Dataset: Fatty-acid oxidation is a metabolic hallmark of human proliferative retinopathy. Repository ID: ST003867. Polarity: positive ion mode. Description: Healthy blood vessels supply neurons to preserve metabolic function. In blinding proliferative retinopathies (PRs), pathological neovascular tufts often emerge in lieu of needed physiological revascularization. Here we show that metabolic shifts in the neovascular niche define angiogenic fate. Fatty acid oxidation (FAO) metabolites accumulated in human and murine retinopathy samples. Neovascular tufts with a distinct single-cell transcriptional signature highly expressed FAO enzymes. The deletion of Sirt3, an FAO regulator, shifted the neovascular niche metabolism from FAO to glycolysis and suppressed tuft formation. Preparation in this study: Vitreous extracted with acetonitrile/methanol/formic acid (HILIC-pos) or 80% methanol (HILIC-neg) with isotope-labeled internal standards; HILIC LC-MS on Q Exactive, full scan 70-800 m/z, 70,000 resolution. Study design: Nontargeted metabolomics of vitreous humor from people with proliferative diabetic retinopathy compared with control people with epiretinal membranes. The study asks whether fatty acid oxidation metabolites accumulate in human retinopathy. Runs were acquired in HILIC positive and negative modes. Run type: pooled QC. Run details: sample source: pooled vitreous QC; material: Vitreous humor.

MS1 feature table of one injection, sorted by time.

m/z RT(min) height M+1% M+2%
226.566 7.36 2.1e5 - -
193.132 7.36 2.1e5 - -
107.727 7.36 1.6e5 - -
159.192 7.36 1.5e5 - -
216.923 7.36 1.4e5 - -
226.959 7.37 1.7e6 - -
236.072 7.37 1.2e6 11 -
736.859 7.37 8.5e5 - -
185.115 7.37 8.1e5 15 -
226.961 7.37 6.2e5 - -
226.941 7.37 4.7e5 - -
226.965 7.37 3.5e5 - -
227.341 7.37 3.4e5 - -
78.095 7.37 2.9e5 - -
199.991 7.37 2.2e5 - -
129.052 7.37 2.0e5 - -
90.730 7.37 1.4e5 - -
228.622 7.37 1.4e5 - -
100.757 7.37 1.2e5 - -
70.540 7.37 8.7e4 - -
635.881 7.38 1.2e6 38 -
226.962 7.38 3.7e5 - -
226.939 7.38 2.8e5 - -
737.361 7.38 2.5e5 - -
226.936 7.38 2.5e5 - -
90.980 7.38 1.6e5 - -
90.979 7.39 6.0e5 - -
305.158 7.39 1.9e5 - -
250.052 7.39 1.2e5 - -
90.879 7.39 8.8e4 - -
319.137 7.39 2.2e5 - -
341.119 7.39 1.6e5 - -
413.267 7.40 1.6e5 - -
508.858 7.40 1.1e5 - -
644.833 7.40 1.0e5 - -
385.145 7.41 5.5e5 15 -
363.163 7.41 4.5e5 12 -
358.208 7.41 4.0e5 - -
440.870 7.41 1.4e5 - -
341.181 7.41 1.2e5 - -
